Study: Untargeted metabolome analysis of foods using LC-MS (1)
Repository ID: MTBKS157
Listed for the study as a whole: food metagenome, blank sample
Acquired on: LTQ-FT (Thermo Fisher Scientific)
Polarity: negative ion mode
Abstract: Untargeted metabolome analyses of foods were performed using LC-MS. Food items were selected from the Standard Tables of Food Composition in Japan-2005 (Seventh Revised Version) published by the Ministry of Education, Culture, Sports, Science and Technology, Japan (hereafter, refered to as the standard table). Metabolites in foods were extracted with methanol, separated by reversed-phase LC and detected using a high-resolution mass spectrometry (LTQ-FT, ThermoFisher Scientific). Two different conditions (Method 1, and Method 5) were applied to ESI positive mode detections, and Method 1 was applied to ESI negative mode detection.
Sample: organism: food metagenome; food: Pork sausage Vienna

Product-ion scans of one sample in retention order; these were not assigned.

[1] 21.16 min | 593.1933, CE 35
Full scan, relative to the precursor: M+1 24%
strong (>30%): 503.216
medium (5-30%): 340.984 442.923 425.039
weak (<5%): 473.021 532.980 280.697 575.313 323.274 262.939 251.084 547.299 556.837 383.229 455.474 527.616 515.184 517.088

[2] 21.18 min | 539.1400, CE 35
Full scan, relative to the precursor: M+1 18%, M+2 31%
strong (>30%): 503.194
medium (5-30%): 425.018 341.055 160.963 383.216 442.906 178.996 280.949 221.117
weak (<5%): 262.944 322.941 377.043 485.017 503.811 492.910

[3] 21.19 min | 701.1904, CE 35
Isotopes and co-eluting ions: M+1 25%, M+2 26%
strong (>30%): 665.306 587.223
medium (5-30%): 545.272 442.962 605.140 341.050 502.984 383.176 425.098
weak (<5%): 220.903 322.924 281.058 683.127 262.989 682.282 657.112 359.182

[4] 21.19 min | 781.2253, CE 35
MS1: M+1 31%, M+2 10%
strong (>30%): 665.150
medium (5-30%): 443.089 340.962 503.036 383.095 485.356 587.170 604.864 545.287
weak (<5%): 735.109 763.079 665.891 742.966 335.043

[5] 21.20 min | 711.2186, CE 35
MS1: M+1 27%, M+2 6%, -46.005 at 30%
strong (>30%): 666.174 665.057 369.257 370.195 460.442 669.316
medium (5-30%): 340.674 545.062 616.313 351.204 383.086 638.704 473.927 648.292 549.224 587.266 504.118 500.564 483.115 443.401
weak (<5%): 502.077 694.087 503.412

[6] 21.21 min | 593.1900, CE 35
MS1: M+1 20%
strong (>30%): 503.151 341.033
medium (5-30%): 442.816 425.049 502.468 472.944 280.944
weak (<5%): 383.172 178.893 546.827 547.484 533.176 496.954 557.221 575.360 221.111 478.478 504.593

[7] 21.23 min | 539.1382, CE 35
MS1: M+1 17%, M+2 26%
strong (>30%): 503.198
medium (5-30%): 425.149 340.969 383.183 161.037 442.968 280.877 221.074 262.967 178.899
weak (<5%): 340.368 377.312 520.971

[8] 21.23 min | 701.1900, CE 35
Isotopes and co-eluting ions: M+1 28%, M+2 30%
strong (>30%): 665.283 587.258 545.226
medium (5-30%): 442.942 383.189 425.033 341.003 605.045 502.917
weak (<5%): 280.835 262.981 538.952 305.159

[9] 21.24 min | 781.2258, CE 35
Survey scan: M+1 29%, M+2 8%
strong (>30%): 665.281
medium (5-30%): 442.914 689.219
weak (<5%): 735.138 503.363 341.080 502.694 496.396 586.961 589.858 763.355 425.386 545.260

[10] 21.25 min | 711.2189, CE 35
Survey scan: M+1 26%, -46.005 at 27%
strong (>30%): 666.274 369.175
medium (5-30%): 665.252 693.722 622.202 503.278 352.254 587.538 652.052 457.841
weak (<5%): 503.950 465.207 290.947 333.172 370.253 551.523 606.283 468.381 550.431 272.250

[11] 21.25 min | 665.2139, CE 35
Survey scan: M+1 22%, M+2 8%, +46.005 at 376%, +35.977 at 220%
strong (>30%): 503.026 587.091 341.059 485.099 443.058 383.380 604.833 398.266 647.347
medium (5-30%): 424.985 619.296 629.118 577.453 347.226 323.067 407.159 397.210 221.007 545.250 504.108 339.940 409.287 509.123 605.452 555.073 276.882
weak (<5%): 567.424 408.227

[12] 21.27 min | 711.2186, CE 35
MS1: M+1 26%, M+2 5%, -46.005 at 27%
strong (>30%): 665.197
medium (5-30%): 369.172 503.215 605.147
weak (<5%): 692.347 402.796 693.476 664.101 340.906 565.605 383.257 309.238 351.087

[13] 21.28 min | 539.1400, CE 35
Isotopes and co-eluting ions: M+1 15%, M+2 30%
strong (>30%): 503.210 425.037
medium (5-30%): 341.065 383.202 161.033 443.068 179.025 280.900 221.104
weak (<5%): 262.923 323.280 484.887

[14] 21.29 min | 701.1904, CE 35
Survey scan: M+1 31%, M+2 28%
strong (>30%): 665.340 587.151 545.349
medium (5-30%): 341.087 443.173 605.143 383.144 424.994 502.942 442.456
weak (<5%): 503.580 220.948 323.106 276.273 485.234 280.909

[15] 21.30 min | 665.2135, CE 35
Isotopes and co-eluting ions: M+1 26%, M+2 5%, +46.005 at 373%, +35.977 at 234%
strong (>30%): 485.316 605.088 425.149 503.081 341.163
medium (5-30%): 442.753 619.070 587.322 323.240 407.284 383.237 647.204 589.573 545.195 483.239 281.082 627.079 437.377 628.179 221.228 398.136 419.335 357.104
weak (<5%): 486.059 395.022 244.888 629.056 541.626

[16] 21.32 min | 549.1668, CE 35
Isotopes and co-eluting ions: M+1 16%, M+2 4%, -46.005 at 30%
strong (>30%): 503.277
medium (5-30%): 502.674 341.046 443.047
weak (<5%): 425.044 160.963 485.020 179.036 383.105 281.003 441.820

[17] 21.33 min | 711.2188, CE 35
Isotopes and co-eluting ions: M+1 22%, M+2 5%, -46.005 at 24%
strong (>30%): 665.186
medium (5-30%): 369.195 503.132 605.080 692.584
weak (<5%): 647.147 442.883 665.805 621.554 500.704 549.208 620.871

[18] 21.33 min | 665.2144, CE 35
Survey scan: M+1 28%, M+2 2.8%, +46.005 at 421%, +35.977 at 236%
strong (>30%): 485.188 647.054 503.249 425.070 605.045 340.856 408.339
medium (5-30%): 323.115 443.010 407.226 382.988 604.341 409.096 398.139 587.113 567.473 397.232 203.035 545.251 527.303
weak (<5%): 273.043 621.702 518.122 361.110 629.879 619.022 609.206 550.152

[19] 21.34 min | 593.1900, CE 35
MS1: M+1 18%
strong (>30%): 503.190
medium (5-30%): 340.895 442.887 425.069
weak (<5%): 533.027 281.015 557.370 383.199 473.074 263.025 575.001 322.988 220.952 455.197 179.028 527.370 434.713 468.128 452.157 492.465 311.182 519.083

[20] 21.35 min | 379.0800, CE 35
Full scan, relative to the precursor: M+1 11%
strong (>30%): 341.124 161.018
medium (5-30%): 342.111 343.114 178.918 281.036 263.002 162.096 221.005
weak (<5%): 216.902 267.145 142.927 361.104 282.976 353.074 323.139 113.065 181.082 289.007 144.037 185.170 225.148

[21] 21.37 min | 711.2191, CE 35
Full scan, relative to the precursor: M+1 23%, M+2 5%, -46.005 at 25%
strong (>30%): 665.161
medium (5-30%): 369.211 664.476 443.177
weak (<5%): 605.002 605.606 581.729 438.032 351.064 572.242 503.187 579.635 558.090 522.394 692.824 597.967

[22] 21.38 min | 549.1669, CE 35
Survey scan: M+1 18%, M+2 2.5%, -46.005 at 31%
strong (>30%): 503.068
medium (5-30%): 341.021 442.914
weak (<5%): 161.068 424.922

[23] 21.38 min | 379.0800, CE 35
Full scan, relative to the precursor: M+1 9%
strong (>30%): 341.137 161.050
medium (5-30%): 179.037 342.128 343.250 280.990 263.111
weak (<5%): 221.087 217.039 267.147 208.192 199.012 162.186 219.963

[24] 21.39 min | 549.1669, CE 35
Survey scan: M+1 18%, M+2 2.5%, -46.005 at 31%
strong (>30%): 503.974
medium (5-30%): 341.028 443.903
weak (<5%): 342.086 282.096 309.116 369.347 328.169 531.971 160.899 490.036 426.327 460.024 514.137 161.957

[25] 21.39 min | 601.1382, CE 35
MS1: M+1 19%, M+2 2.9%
strong (>30%): 503.303 383.283 439.191 425.182
medium (5-30%): 259.062 341.003 541.098 583.161 262.969 178.885 220.982 470.424 201.066 281.210 305.152
weak (<5%): 527.440 555.262 565.222 405.293 442.883 269.195 460.775 410.084 337.867 453.840 437.125

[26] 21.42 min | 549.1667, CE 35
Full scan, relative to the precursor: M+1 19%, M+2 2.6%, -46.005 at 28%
strong (>30%): 503.069
medium (5-30%): 341.047 442.964
weak (<5%): 425.174 161.052 484.952 179.009 280.973 369.225

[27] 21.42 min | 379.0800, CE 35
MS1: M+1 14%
strong (>30%): 341.170 161.000
medium (5-30%): 342.140 178.971 281.044 217.130 262.923 343.217 267.016
weak (<5%): 361.035 221.019 161.982 112.947 259.191 142.963 319.396

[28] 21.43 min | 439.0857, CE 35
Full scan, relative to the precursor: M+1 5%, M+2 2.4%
strong (>30%): 379.078 421.111 362.312 403.295 161.013 319.230 309.988 420.420 363.088 341.114 272.047 304.325 349.248 254.247
medium (5-30%): 277.275 393.366 352.280 221.030 350.682 178.987 328.191 370.138 259.182 258.298 324.050 381.151 301.242 293.332

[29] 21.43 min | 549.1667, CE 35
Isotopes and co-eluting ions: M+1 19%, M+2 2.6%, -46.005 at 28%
strong (>30%): 504.318 503.515
medium (5-30%): 341.995 444.002 341.013 426.312 443.117 485.998
weak (<5%): 161.896 281.073 531.630 490.158 369.263 457.191 532.299 424.740 370.921 538.145

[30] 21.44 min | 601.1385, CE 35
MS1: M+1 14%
strong (>30%): 503.374 583.247 383.111 258.984 425.249
medium (5-30%): 485.205 179.067 439.265 541.190 221.001 555.042 341.196 440.249 557.582 280.246 442.992
weak (<5%): 275.210 504.402 258.013 305.989 421.172 339.106 280.914 506.971 217.203 364.859 429.379 511.111

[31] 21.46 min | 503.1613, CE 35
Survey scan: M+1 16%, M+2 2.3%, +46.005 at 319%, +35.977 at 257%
strong (>30%): 323.218
medium (5-30%): 485.220 457.046 341.041 178.999 467.198 161.025 221.072 425.099
weak (<5%): 280.909 245.083 394.310 442.968 444.910 291.109 464.971 413.171 419.155 306.269 195.108 287.290 297.085 143.084 328.175 263.121 468.197 484.329

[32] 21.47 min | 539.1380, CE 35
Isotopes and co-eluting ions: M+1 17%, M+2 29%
strong (>30%): 503.232 424.999
medium (5-30%): 161.074 504.192 383.144 340.923 442.992 505.182 427.029 495.004 178.951 280.841 426.003 221.165
weak (<5%): 385.185 262.972 484.862 304.280 342.020 384.193 379.182 444.283 342.902 486.311

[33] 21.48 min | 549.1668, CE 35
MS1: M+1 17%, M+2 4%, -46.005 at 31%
strong (>30%): 504.151 503.058
medium (5-30%): 342.083 443.878 161.081
weak (<5%): 482.062 426.085 179.134 442.745 341.026 420.058 402.144 190.088 288.089 280.879 489.210 351.011 466.134 424.953 531.991 360.089 511.993

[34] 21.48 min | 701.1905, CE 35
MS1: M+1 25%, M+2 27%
strong (>30%): 665.225 545.221 666.253 587.202 667.294 503.485
medium (5-30%): 604.936 443.046 502.594 425.130 341.144 383.295 588.214 504.230 546.408 605.964 547.336 444.202 280.960 426.142
weak (<5%): 607.290 342.056 220.989 645.826 589.336 323.004 504.980 340.417

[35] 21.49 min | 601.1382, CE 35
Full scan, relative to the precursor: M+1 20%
strong (>30%): 503.316 583.392 425.205 280.765 554.521 383.091
medium (5-30%): 439.215 259.149 356.367 221.098 341.120 565.259 547.042 263.009 178.830 510.083 473.180 541.279 481.331 337.336 517.252 305.231 591.630 223.064 284.228
weak (<5%): 421.144 553.086 582.251

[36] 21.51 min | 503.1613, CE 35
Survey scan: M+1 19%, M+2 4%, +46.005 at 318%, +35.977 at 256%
strong (>30%): 323.181
medium (5-30%): 161.076 341.098 457.031 179.029 485.176 443.149 467.414
weak (<5%): 425.298 281.064 221.039 484.084 267.320 155.012 429.050 336.987 306.186 457.989 305.121 407.130

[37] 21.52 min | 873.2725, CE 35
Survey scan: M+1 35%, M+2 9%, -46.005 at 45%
strong (>30%): 369.322 722.973 658.924 837.198
medium (5-30%): 753.036 762.278

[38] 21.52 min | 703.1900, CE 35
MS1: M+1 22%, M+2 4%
strong (>30%): 665.260 666.256 587.290
medium (5-30%): 442.960 545.262 667.291 340.983 425.019 588.318 546.355 383.219 444.018 503.441 502.558 605.146 684.973
weak (<5%): 342.086 280.778 589.015 547.064 504.203 426.062 606.917 349.365 221.234 565.056 445.162 606.233

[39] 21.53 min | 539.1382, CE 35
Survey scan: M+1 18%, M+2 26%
strong (>30%): 503.197
medium (5-30%): 425.101 383.088 341.100 505.210 161.072 442.885 504.269 179.092 281.013 221.073 425.972
weak (<5%): 444.261 384.084 429.334 451.163 263.139 305.061 304.195 426.693 412.133 342.085 162.088 385.253 338.172 163.013 486.170

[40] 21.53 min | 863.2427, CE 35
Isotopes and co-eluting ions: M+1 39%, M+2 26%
strong (>30%): 827.360
medium (5-30%): 665.236 749.155 502.924 586.906 341.119 707.374 605.082 545.379 485.289
weak (<5%): 280.948 790.882 442.967 425.228 766.311 767.169 423.351 383.195 629.122

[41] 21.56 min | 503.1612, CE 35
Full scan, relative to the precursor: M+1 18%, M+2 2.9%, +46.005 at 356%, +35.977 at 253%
strong (>30%): 323.093
medium (5-30%): 341.070 161.027 178.920 425.332 221.153 485.012 244.929 441.141 263.072 468.168 400.902
weak (<5%): 458.172 383.400 467.346 457.173 277.025 208.060 442.801 142.895 413.037 427.182 423.237 235.248 445.195 202.894

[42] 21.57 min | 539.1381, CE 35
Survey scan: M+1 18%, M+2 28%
strong (>30%): 503.232
medium (5-30%): 425.105 505.191 504.233 383.190 161.064 442.890 340.871 280.948 178.928 426.067 426.957 221.121
weak (<5%): 262.778 495.186 282.180 522.513 399.720 443.830 379.140 445.143 382.235 180.167 457.167 387.864

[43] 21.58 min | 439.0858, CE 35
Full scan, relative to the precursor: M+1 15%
strong (>30%): 161.010 277.184 178.995 272.157
medium (5-30%): 281.287 341.051 348.784 421.190 403.107 259.211 379.038 226.162 319.020 363.200 404.109 308.271 276.225 209.037 329.344 430.314 274.103 291.979 393.098 347.259 294.369 328.276 303.071
weak (<5%): 262.761

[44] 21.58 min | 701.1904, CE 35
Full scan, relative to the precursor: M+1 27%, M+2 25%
strong (>30%): 665.207 666.366 545.260 587.136
medium (5-30%): 340.925 503.049 605.274 667.309 588.169 443.088 589.085 383.269 425.120 546.365 444.198 384.050 606.398 547.329
weak (<5%): 641.564 342.941 280.973 341.849 613.288 426.253 222.098 221.235 445.318 647.974

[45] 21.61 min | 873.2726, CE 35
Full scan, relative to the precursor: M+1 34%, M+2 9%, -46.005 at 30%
strong (>30%): 369.183 662.914 541.157 545.133
medium (5-30%): 837.147

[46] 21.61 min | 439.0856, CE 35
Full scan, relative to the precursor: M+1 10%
strong (>30%): 393.210 421.106 277.244 160.961 349.398 396.433 341.003 329.209 379.101 411.107
medium (5-30%): 243.896 326.191 403.038 259.089 174.988 220.991 245.046 311.004 334.218 328.293 404.213 342.353 280.958 366.973 357.221 335.134 319.264 320.331

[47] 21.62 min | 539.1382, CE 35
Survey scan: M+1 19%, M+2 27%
strong (>30%): 504.232 503.170 160.938
medium (5-30%): 341.022 425.234 426.092 342.154 443.192 444.094 178.906 383.249 384.047 180.151
weak (<5%): 221.073 494.173 281.028 377.053 262.986 449.890 162.060 485.946 484.556 485.216 323.252 379.071 222.088 378.272 509.977

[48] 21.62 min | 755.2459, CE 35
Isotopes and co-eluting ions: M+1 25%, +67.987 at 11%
strong (>30%): 665.183
medium (5-30%): 719.298 341.098 424.738 695.079 442.986 605.166 412.891 503.327
weak (<5%): 635.312 586.642 709.073 280.924 502.489 647.520 736.243 460.408 701.211 720.318 587.437

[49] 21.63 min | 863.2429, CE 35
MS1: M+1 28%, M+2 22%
strong (>30%): 827.293
medium (5-30%): 665.102 749.194 605.067 485.353 707.410 341.057 587.156 805.157 766.916 545.411
weak (<5%): 503.290 383.206 443.397 280.943

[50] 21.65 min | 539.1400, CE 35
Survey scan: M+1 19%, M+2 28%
strong (>30%): 503.275
medium (5-30%): 425.030 341.091 160.959 383.315 442.915 179.041 281.010 262.913
weak (<5%): 221.120 485.262 377.129

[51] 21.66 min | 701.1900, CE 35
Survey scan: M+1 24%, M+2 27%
strong (>30%): 665.315 587.175
medium (5-30%): 545.329 502.945 604.997 341.037 425.112 443.151 383.270
weak (<5%): 442.517 664.665 280.970 539.054 221.109 446.255 343.299
